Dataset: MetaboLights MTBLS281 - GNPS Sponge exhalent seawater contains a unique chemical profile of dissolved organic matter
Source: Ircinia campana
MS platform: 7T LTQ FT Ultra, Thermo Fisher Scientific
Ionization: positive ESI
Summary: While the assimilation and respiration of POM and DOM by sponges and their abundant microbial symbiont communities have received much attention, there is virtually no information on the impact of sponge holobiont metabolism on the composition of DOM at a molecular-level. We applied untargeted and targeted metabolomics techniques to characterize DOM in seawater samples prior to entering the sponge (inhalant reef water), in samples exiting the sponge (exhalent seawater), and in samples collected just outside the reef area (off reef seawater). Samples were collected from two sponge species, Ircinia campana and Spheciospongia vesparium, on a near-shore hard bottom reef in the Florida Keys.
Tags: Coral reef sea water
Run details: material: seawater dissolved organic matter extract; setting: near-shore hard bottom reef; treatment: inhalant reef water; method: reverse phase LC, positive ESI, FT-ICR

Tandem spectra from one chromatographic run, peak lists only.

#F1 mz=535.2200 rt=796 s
354.2542 (4) | 390.3269 (3) | 391.2779 (5) | 427.4901 (3) | 429.1502 (4) | 452.1614 (3) | 456.0746 (3) | 471.2665 (6) | 473.1621 (3) | 475.2722 (7) | 480.8239 (5) | 482.4417 (4) | 489.2459 (13) | 490.2668 (6) | 491.1396 (14) | 499.1634 (30) | 507.0055 (6) | 516.1404 (24) | 517.0798 (100) | 518.1789 (19) | 525.6768 (4) | 526.7172 (6)

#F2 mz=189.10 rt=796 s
115.1037 (4) | 116.9456 (5) | 119.0478 (5) | 120.9752 (3) | 129.0393 (3) | 131.0454 (10) | 132.9586 (9) | 143.1103 (12) | 143.9189 (5) | 144.9127 (26) | 147.0732 (27) | 148.0872 (13) | 161.0644 (100) | 171.0208 (86) | 172.0483 (18) | 174.1267 (3)

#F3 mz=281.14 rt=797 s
217.0126 (4) | 219.1491 (5) | 220.9817 (6) | 235.0644 (19) | 236.0549 (4) | 237.1086 (5) | 238.9951 (4) | 245.0740 (18) | 249.1502 (4) | 253.0392 (8) | 262.2016 (4) | 263.0346 (100) | 264.1806 (6)

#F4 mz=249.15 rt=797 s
143.1781 (3) | 145.0450 (9) | 159.1862 (4) | 162.9794 (9) | 171.0532 (4) | 175.1617 (6) | 185.1185 (16) | 187.0991 (3) | 189.0772 (18) | 193.0106 (5) | 203.1211 (25) | 207.1864 (7) | 213.0940 (11) | 221.0777 (12) | 231.0408 (100) | 232.0758 (4)

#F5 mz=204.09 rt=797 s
120.9342 (4) | 125.9902 (45) | 129.1262 (6) | 138.0752 (13) | 143.9834 (15) | 158.0909 (5) | 159.1631 (3) | 162.0412 (7) | 167.9962 (35) | 172.1564 (17) | 176.1451 (15) | 186.0271 (100) | 186.9737 (20)

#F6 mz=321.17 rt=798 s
221.1994 (3) | 225.1674 (3) | 229.1909 (4) | 233.1286 (5) | 247.1330 (4) | 257.0430 (8) | 259.0041 (6) | 261.0241 (7) | 267.2577 (4) | 275.1565 (24) | 276.0866 (4) | 277.1682 (9) | 279.1272 (3) | 285.1011 (14) | 293.0662 (4) | 303.0057 (100) | 304.1305 (9)

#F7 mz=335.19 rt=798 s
233.0422 (4) | 271.1473 (7) | 275.0621 (6) | 288.9678 (16) | 291.1313 (6) | 293.1323 (3) | 299.2189 (12) | 302.9633 (3) | 307.1599 (6) | 317.0930 (100) | 318.1331 (5)

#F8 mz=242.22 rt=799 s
72.0095 (3) | 140.0386 (100) | 141.0835 (29) | 151.9866 (4) | 154.0805 (78) | 168.1896 (9) | 182.2255 (6) | 183.0720 (3) | 196.0716 (12) | 197.0707 (10) | 198.1211 (9) | 199.0007 (5) | 199.9962 (9) | 206.1288 (8) | 210.0497 (74) | 214.2132 (12) | 221.0182 (4) | 224.0021 (87) | 225.0546 (23) | 226.9027 (6)

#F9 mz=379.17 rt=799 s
255.1820 (3) | 291.1498 (4) | 300.9985 (3) | 315.2003 (5) | 317.1892 (4) | 319.1697 (6) | 324.9751 (3) | 333.1669 (14) | 334.0738 (9) | 335.1240 (5) | 337.1920 (4) | 343.1396 (17) | 347.1686 (5) | 351.1903 (4) | 360.2654 (9) | 361.0944 (100) | 362.0560 (10)

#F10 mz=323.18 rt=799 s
241.2102 (4) | 249.1351 (5) | 259.1727 (9) | 261.0623 (3) | 263.2272 (4) | 269.1704 (3) | 277.0532 (14) | 279.2714 (5) | 281.1629 (4) | 287.1509 (17) | 291.0850 (6) | 295.1155 (9) | 305.0663 (100) | 306.0033 (9)

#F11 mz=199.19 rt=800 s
68.9927 (3) | 80.8833 (5) | 82.9857 (6) | 93.0305 (3) | 97.0287 (9) | 97.9071 (6) | 111.0130 (6) | 115.0872 (3) | 121.1582 (5) | 134.9960 (4) | 139.0484 (3) | 141.1617 (5) | 153.0955 (11) | 156.1044 (5) | 157.0498 (7) | 158.0060 (13) | 162.8967 (7) | 166.9947 (9) | 181.0367 (100) | 182.0344 (7)

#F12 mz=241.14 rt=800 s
181.2214 (4) | 185.1581 (5) | 195.2015 (12) | 199.0118 (5) | 205.0650 (10) | 209.1412 (5) | 213.1636 (10) | 223.0175 (100) | 224.2031 (3)

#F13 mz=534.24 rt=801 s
247.1318 (4) | 399.3145 (3) | 415.1929 (4) | 428.2323 (5) | 462.1429 (3) | 463.3478 (3) | 471.0201 (5) | 479.2946 (4) | 488.0945 (9) | 488.8239 (3) | 489.4189 (5) | 490.0679 (13) | 498.1134 (15) | 498.9698 (13) | 502.1372 (4) | 506.1273 (3) | 515.2619 (17) | 516.1327 (100) | 517.0809 (25) | 524.6231 (6) | 525.2799 (3)

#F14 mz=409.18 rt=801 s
267.0119 (4) | 291.2367 (3) | 301.1511 (3) | 319.3463 (3) | 328.9519 (4) | 344.9926 (10) | 349.0875 (3) | 355.0708 (5) | 362.6540 (5) | 363.2339 (8) | 364.1188 (11) | 365.1316 (10) | 373.0568 (23) | 374.0348 (4) | 377.0082 (6) | 381.0923 (6) | 390.2892 (11) | 391.0673 (100) | 392.2350 (17)

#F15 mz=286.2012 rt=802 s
159.9486 (5) | 161.0473 (4) | 226.1720 (93) | 227.1148 (100) | 240.9638 (6) | 242.1164 (3) | 259.1598 (4) | 269.0656 (38) | 270.1139 (6)

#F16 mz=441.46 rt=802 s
296.1506 (5) | 314.0283 (3) | 377.1123 (5) | 378.3514 (5) | 379.3722 (6) | 380.0702 (4) | 381.0736 (5) | 395.0878 (14) | 396.0891 (12) | 397.2224 (6) | 398.2058 (5) | 399.1487 (4) | 405.0577 (17) | 406.1947 (10) | 409.2423 (9) | 411.2219 (5) | 414.1159 (8) | 423.0940 (100) | 424.0353 (50)

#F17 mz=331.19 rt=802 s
271.0624 (6) | 285.1432 (12) | 286.0804 (4) | 287.1521 (4) | 289.2380 (4) | 295.2283 (6) | 303.0182 (4) | 312.1372 (6) | 313.1186 (100) | 314.1957 (3)

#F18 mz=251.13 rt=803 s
145.0905 (4) | 177.2210 (6) | 187.1084 (6) | 189.1093 (4) | 191.1140 (10) | 193.1360 (4) | 205.0229 (19) | 209.1417 (9) | 215.2026 (10) | 223.1544 (7) | 233.0331 (100) | 234.1070 (5)

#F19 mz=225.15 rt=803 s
137.0428 (4) | 165.0924 (10) | 167.1079 (3) | 169.1657 (4) | 179.1310 (27) | 183.1911 (7) | 189.0881 (7) | 193.0956 (4) | 197.1433 (11) | 206.9977 (100) | 208.0106 (3)

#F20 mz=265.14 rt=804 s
187.0844 (3) | 191.0498 (3) | 201.0848 (4) | 203.0430 (4) | 205.1121 (9) | 207.1800 (3) | 209.2115 (3) | 219.0715 (16) | 221.0422 (5) | 223.1097 (5) | 229.0718 (7) | 233.0006 (3) | 237.1077 (10) | 247.0060 (100) | 248.2412 (3)

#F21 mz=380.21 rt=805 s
233.0689 (6) | 293.1559 (3) | 315.9866 (3) | 317.2505 (3) | 318.1494 (4) | 319.9780 (4) | 326.2577 (6) | 334.0678 (13) | 335.1599 (16) | 336.1624 (9) | 344.1212 (14) | 345.0253 (13) | 352.2817 (5) | 362.0641 (100) | 363.0547 (61)

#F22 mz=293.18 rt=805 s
201.1071 (3) | 219.0625 (3) | 229.1148 (8) | 233.1803 (8) | 247.1497 (14) | 249.0160 (5) | 257.0408 (11) | 261.1089 (4) | 263.1542 (4) | 265.0342 (6) | 275.0811 (100) | 276.0739 (9)

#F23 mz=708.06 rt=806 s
405.1625 (5) | 496.0701 (5) | 548.5170 (7) | 562.2640 (9) | 580.2955 (6) | 604.4904 (8) | 608.3239 (7) | 626.9996 (5) | 628.0756 (6) | 643.5422 (6) | 645.2585 (10) | 658.0681 (6) | 661.9635 (9) | 664.0840 (23) | 671.2601 (10) | 671.8530 (6) | 672.7806 (8) | 673.6135 (7) | 689.0612 (37) | 690.2086 (100) | 691.1419 (12) | 699.2252 (8)

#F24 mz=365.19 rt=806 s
233.0009 (10) | 301.1199 (6) | 303.1572 (5) | 305.0518 (5) | 311.1250 (3) | 319.1173 (18) | 320.2161 (8) | 321.1750 (7) | 329.1067 (20) | 346.1827 (11) | 347.0037 (100) | 348.1710 (13)

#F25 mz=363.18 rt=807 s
299.0295 (6) | 303.1525 (4) | 317.1176 (10) | 318.2013 (4) | 319.1847 (3) | 327.0850 (16) | 331.1065 (3) | 335.2212 (3) | 344.2502 (10) | 345.0700 (100) | 346.0440 (12)

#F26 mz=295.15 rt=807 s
213.1956 (5) | 216.9785 (7) | 221.0665 (3) | 231.0600 (3) | 233.1130 (5) | 234.9515 (10) | 236.9860 (18) | 249.0365 (16) | 250.0980 (7) | 250.9745 (6) | 253.1148 (3) | 259.1087 (18) | 263.0704 (4) | 265.1430 (6) | 267.1755 (4) | 276.1375 (9) | 277.0834 (100) | 277.9443 (6)

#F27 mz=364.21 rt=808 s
110.9287 (11) | 129.0701 (4) | 161.0516 (6) | 201.9757 (7) | 214.8837 (3) | 217.8396 (3) | 233.0152 (80) | 233.9822 (4) | 236.1163 (5) | 244.3053 (3) | 300.2148 (4) | 302.1650 (6) | 318.1627 (13) | 319.0488 (13) | 320.1055 (6) | 327.6606 (5) | 328.2247 (11) | 329.1876 (8) | 336.1830 (4) | 345.1568 (7) | 346.0819 (100) | 347.1301 (38)

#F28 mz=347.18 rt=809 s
265.1974 (3) | 269.1770 (3) | 275.1134 (3) | 283.0567 (5) | 285.1178 (4) | 287.1532 (4) | 301.1904 (14) | 302.2723 (4) | 303.1839 (7) | 311.1451 (20) | 319.0294 (5) | 328.1069 (9) | 329.0765 (100) | 330.0254 (12)

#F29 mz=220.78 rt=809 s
150.1013 (4) | 160.9584 (9) | 162.0366 (5) | 163.0105 (9) | 164.9516 (3) | 174.1219 (5) | 175.0451 (15) | 175.9214 (3) | 177.0740 (6) | 177.9678 (10) | 178.9697 (21) | 192.0707 (5) | 193.1720 (10) | 201.9953 (42) | 203.0457 (100) | 204.0639 (4)

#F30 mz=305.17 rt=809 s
203.0594 (3) | 227.0740 (3) | 231.1890 (4) | 241.0032 (5) | 243.1287 (5) | 245.0375 (8) | 247.0908 (4) | 249.0452 (5) | 259.1326 (17) | 260.2172 (5) | 261.1256 (10) | 263.1581 (3) | 269.1106 (16) | 273.0079 (8) | 277.0567 (8) | 286.1861 (11) | 286.9846 (100) | 288.1111 (8)

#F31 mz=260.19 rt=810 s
186.1649 (10) | 200.1008 (100) | 214.0633 (6) | 216.1963 (3) | 218.0743 (4) | 232.1332 (6) | 242.0378 (23) | 243.0884 (9)

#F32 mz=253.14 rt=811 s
106.9177 (5) | 189.1519 (4) | 193.0775 (4) | 194.9241 (3) | 196.9689 (6) | 207.0993 (11) | 209.0164 (5) | 211.0715 (8) | 217.1893 (10) | 225.0620 (8) | 235.0688 (100) | 235.9805 (10)

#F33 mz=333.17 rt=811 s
253.0666 (4) | 269.0132 (4) | 271.0760 (6) | 273.1275 (9) | 287.0996 (16) | 289.2656 (6) | 297.0568 (10) | 301.1117 (4) | 305.1030 (3) | 314.1751 (5) | 315.0041 (100) | 315.9551 (5)

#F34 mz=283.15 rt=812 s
133.9288 (4) | 209.2092 (4) | 211.2323 (7) | 221.1721 (4) | 223.0138 (7) | 225.0687 (7) | 228.9734 (5) | 237.1415 (16) | 239.1508 (6) | 241.0651 (6) | 247.2084 (15) | 255.0997 (25) | 265.0699 (100) | 266.0902 (5)

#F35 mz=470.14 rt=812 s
282.1596 (12) | 289.0761 (5) | 324.3159 (15) | 342.2326 (100) | 406.0962 (4) | 407.3003 (9) | 408.0155 (5) | 410.1391 (10) | 423.1370 (9) | 424.0652 (12) | 424.7610 (7) | 425.3750 (8) | 426.3221 (9) | 427.1477 (5) | 432.9858 (20) | 434.2024 (18) | 435.0703 (11) | 438.1797 (5) | 442.1033 (5) | 451.0468 (63) | 452.1506 (99) | 453.1157 (41)

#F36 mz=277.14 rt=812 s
203.1676 (4) | 204.0991 (10) | 205.1111 (5) | 213.0863 (4) | 215.0721 (3) | 217.1164 (10) | 219.0167 (4) | 220.8884 (7) | 231.0960 (19) | 232.0963 (3) | 233.1179 (15) | 234.0790 (10) | 235.1006 (14) | 241.0787 (8) | 245.1733 (4) | 249.0700 (7) | 258.1875 (5) | 259.0708 (100) | 259.9480 (6)

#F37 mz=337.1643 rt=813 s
231.1132 (3) | 273.0862 (6) | 275.1105 (4) | 277.0629 (6) | 291.0988 (14) | 292.0714 (6) | 293.2926 (8) | 301.1088 (17) | 305.1576 (4) | 319.0294 (100) | 320.0294 (8)

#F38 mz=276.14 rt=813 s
190.0964 (3) | 192.2187 (3) | 204.1106 (19) | 216.1091 (8) | 217.1632 (4) | 230.0354 (17) | 232.0071 (10) | 233.0487 (24) | 233.9908 (8) | 244.0341 (8) | 248.1158 (9) | 258.0674 (100) | 259.0611 (14)

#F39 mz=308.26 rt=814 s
97.9584 (24) | 115.9819 (65) | 170.0049 (10) | 172.1587 (5) | 178.2141 (5) | 184.0026 (97) | 220.0083 (4) | 221.0598 (4) | 222.1811 (19) | 240.1412 (11) | 248.0847 (5) | 250.0505 (13) | 262.0887 (10) | 263.0093 (38) | 263.9839 (5) | 265.2413 (12) | 266.2224 (17) | 272.2132 (10) | 276.1945 (4) | 280.0909 (4) | 290.1404 (100) | 291.0984 (44)

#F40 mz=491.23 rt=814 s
314.8501 (4) | 413.2976 (4) | 427.1053 (11) | 428.0400 (5) | 437.0708 (3) | 445.1411 (13) | 447.2929 (6) | 455.0715 (14) | 459.1396 (5) | 463.2199 (3) | 472.4364 (4) | 473.1495 (100) | 474.2283 (15) | 482.1099 (7)

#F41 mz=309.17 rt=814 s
97.8973 (13) | 115.9579 (35) | 170.1425 (4) | 184.0757 (41) | 185.0381 (5) | 240.1570 (5) | 245.1245 (4) | 247.2148 (6) | 248.9863 (5) | 263.1343 (14) | 265.1888 (3) | 266.1648 (8) | 267.0819 (11) | 273.0418 (11) | 277.0437 (4) | 281.0438 (8) | 290.1977 (9) | 291.0666 (100) | 292.0249 (8)

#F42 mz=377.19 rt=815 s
295.1189 (4) | 313.1006 (6) | 315.0947 (5) | 317.0948 (6) | 331.0875 (16) | 332.1221 (12) | 332.8902 (5) | 334.0116 (3) | 340.1769 (4) | 341.1042 (16) | 349.1607 (6) | 350.2339 (3) | 358.0989 (9) | 359.1157 (100) | 360.0887 (9)

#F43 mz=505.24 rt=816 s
377.1582 (7) | 387.3592 (3) | 442.1080 (3) | 443.1805 (12) | 451.2595 (5) | 459.2063 (12) | 460.1958 (3) | 461.1743 (9) | 469.1180 (26) | 470.0172 (6) | 476.9400 (3) | 486.3961 (9) | 487.1248 (100) | 488.0923 (19)

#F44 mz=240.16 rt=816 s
152.0688 (4) | 162.0971 (3) | 178.1204 (3) | 179.9980 (4) | 194.0514 (22) | 195.0211 (7) | 196.0827 (13) | 198.0621 (5) | 204.0719 (8) | 212.0376 (13) | 222.0654 (100) | 223.1729 (11)

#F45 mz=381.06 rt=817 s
265.0948 (26) | 270.9857 (19) | 291.1107 (5) | 309.0651 (4) | 317.0753 (4) | 320.9202 (4) | 334.9818 (100) | 336.2118 (4) | 336.9424 (3) | 345.0486 (5) | 362.2345 (6) | 363.0996 (40)

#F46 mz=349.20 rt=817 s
267.2459 (3) | 271.1664 (4) | 276.9154 (3) | 285.1482 (7) | 303.0876 (14) | 304.2283 (4) | 305.1670 (5) | 313.1351 (18) | 321.1070 (5) | 330.3097 (6) | 331.1346 (100) | 332.0146 (10)

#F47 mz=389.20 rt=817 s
273.1151 (4) | 296.1918 (4) | 301.0305 (5) | 315.2160 (4) | 325.1708 (5) | 327.1485 (4) | 329.1377 (5) | 331.1895 (9) | 343.1664 (12) | 344.1453 (4) | 345.0355 (7) | 353.1790 (15) | 357.1961 (6) | 361.1711 (6) | 362.1659 (3) | 371.1468 (100) | 372.0258 (7)

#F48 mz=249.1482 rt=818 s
145.0420 (6) | 158.9708 (4) | 161.0660 (4) | 171.0399 (4) | 175.1486 (6) | 185.0784 (8) | 187.0991 (4) | 189.0487 (11) | 191.0851 (5) | 203.0192 (28) | 205.0489 (4) | 207.0527 (6) | 213.0508 (8) | 221.0588 (4) | 231.0206 (100) | 232.0326 (4)

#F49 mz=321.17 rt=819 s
203.2127 (4) | 205.0091 (3) | 219.0609 (4) | 243.1436 (10) | 245.1266 (4) | 247.0926 (4) | 257.2406 (11) | 259.1699 (9) | 261.0562 (13) | 262.9826 (6) | 265.0524 (9) | 267.0563 (4) | 275.1272 (13) | 277.0991 (6) | 279.0883 (6) | 285.1857 (21) | 289.2153 (6) | 293.0465 (8) | 303.0881 (100) | 304.0430 (7)

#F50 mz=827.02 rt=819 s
283.8839 (5) | 393.3127 (5) | 401.4303 (6) | 496.4222 (6) | 514.2171 (6) | 550.1483 (6) | 653.1141 (5) | 671.6933 (13) | 692.3619 (11) | 704.6202 (9) | 746.1423 (8) | 752.2209 (6) | 765.0561 (7) | 782.3349 (22) | 786.4321 (7) | 790.3184 (37) | 790.9688 (20) | 791.4774 (8) | 798.1239 (10) | 807.3232 (8) | 808.2704 (100) | 809.1120 (81)

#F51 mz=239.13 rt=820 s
137.1752 (8) | 139.0010 (4) | 152.9560 (7) | 160.8646 (5) | 163.0086 (3) | 179.0089 (10) | 181.0861 (4) | 193.0615 (12) | 195.0973 (3) | 197.0776 (12) | 203.1721 (8) | 211.0057 (8) | 220.9808 (100)

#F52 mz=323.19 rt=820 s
235.0919 (26) | 259.1677 (5) | 263.2171 (5) | 277.0816 (9) | 278.1962 (6) | 287.0469 (12) | 295.2739 (3) | 305.0736 (100) | 306.0863 (6)

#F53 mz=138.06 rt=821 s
80.9501 (6) | 94.9287 (5) | 95.8661 (100) | 96.9069 (54) | 110.0267 (38) | 111.0103 (11) | 120.0372 (35) | 121.0242 (23)

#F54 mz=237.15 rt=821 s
120.9202 (6) | 131.0926 (4) | 135.0472 (6) | 137.0330 (3) | 149.1419 (9) | 153.0277 (4) | 159.0330 (62) | 161.0787 (8) | 163.1393 (11) | 173.1057 (11) | 177.0178 (35) | 179.0932 (4) | 181.0626 (28) | 191.0516 (17) | 191.9969 (3) | 195.0605 (10) | 201.0670 (16) | 209.0145 (13) | 219.0060 (100)

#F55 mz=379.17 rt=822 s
283.0512 (3) | 315.1409 (6) | 317.1993 (3) | 319.0798 (5) | 321.0648 (4) | 333.0656 (19) | 334.0904 (7) | 335.0999 (5) | 336.9555 (3) | 343.0452 (15) | 351.2898 (4) | 360.3042 (8) | 361.0854 (100) | 362.0329 (14)

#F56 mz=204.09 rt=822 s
125.9975 (45) | 137.9627 (9) | 144.1013 (3) | 158.1459 (5) | 160.1260 (3) | 161.9754 (8) | 167.9118 (31) | 176.1155 (13) | 185.9655 (100) | 186.9522 (4)

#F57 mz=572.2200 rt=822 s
362.6544 (5) | 417.0450 (5) | 456.0481 (5) | 485.0446 (7) | 491.5136 (5) | 497.2759 (8) | 499.5217 (8) | 508.1443 (5) | 509.3457 (11) | 519.0424 (6) | 526.1645 (5) | 527.2285 (22) | 528.3052 (8) | 535.3293 (9) | 536.0982 (13) | 537.1259 (7) | 543.2784 (5) | 553.3171 (47) | 554.1595 (100) | 555.0327 (56) | 560.6528 (7) | 562.7587 (6)

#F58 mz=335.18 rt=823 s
257.2478 (3) | 271.2050 (7) | 273.0727 (6) | 275.1449 (7) | 281.0764 (3) | 289.0904 (31) | 290.2162 (8) | 291.2156 (3) | 299.0609 (25) | 302.9268 (5) | 307.0813 (7) | 317.0890 (100) | 318.1022 (7)

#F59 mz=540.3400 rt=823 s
284.1528 (11) | 373.1987 (4) | 410.7425 (4) | 412.3105 (5) | 413.1023 (4) | 414.3205 (7) | 460.5624 (4) | 477.2166 (9) | 478.3998 (4) | 479.0762 (4) | 479.9325 (12) | 481.0287 (8) | 486.9575 (8) | 495.1441 (6) | 496.1123 (10) | 497.2884 (9) | 504.2546 (14) | 505.2320 (24) | 508.0048 (5) | 508.5767 (5) | 522.1738 (100) | 523.1798 (48)

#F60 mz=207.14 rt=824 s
82.8947 (5) | 122.9238 (32) | 147.0192 (7) | 148.9639 (7) | 150.9441 (11) | 161.0788 (12) | 163.1478 (3) | 165.0266 (20) | 171.0430 (16) | 179.0546 (8) | 189.0313 (100)

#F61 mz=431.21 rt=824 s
174.0582 (10) | 267.2024 (3) | 343.2742 (4) | 349.1098 (4) | 367.2059 (5) | 369.0782 (3) | 371.1381 (8) | 373.2259 (4) | 385.0323 (15) | 386.1494 (4) | 387.1942 (8) | 388.3666 (3) | 395.1651 (16) | 398.6847 (4) | 412.2241 (14) | 413.1385 (100) | 414.2064 (20) | 422.1469 (3)

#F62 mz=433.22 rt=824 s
369.3342 (3) | 371.1780 (6) | 375.0264 (4) | 379.2245 (5) | 387.1905 (11) | 388.1053 (5) | 389.0508 (6) | 397.0782 (18) | 405.1470 (3) | 415.1391 (100) | 416.1215 (13)

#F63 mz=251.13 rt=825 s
163.1169 (4) | 177.1484 (4) | 187.0361 (6) | 191.1231 (9) | 192.1778 (3) | 195.0474 (7) | 205.0983 (18) | 207.1700 (6) | 209.1063 (5) | 215.1019 (9) | 219.0739 (3) | 219.9069 (3) | 223.1418 (8) | 232.1317 (6) | 233.0601 (100) | 234.0985 (4)
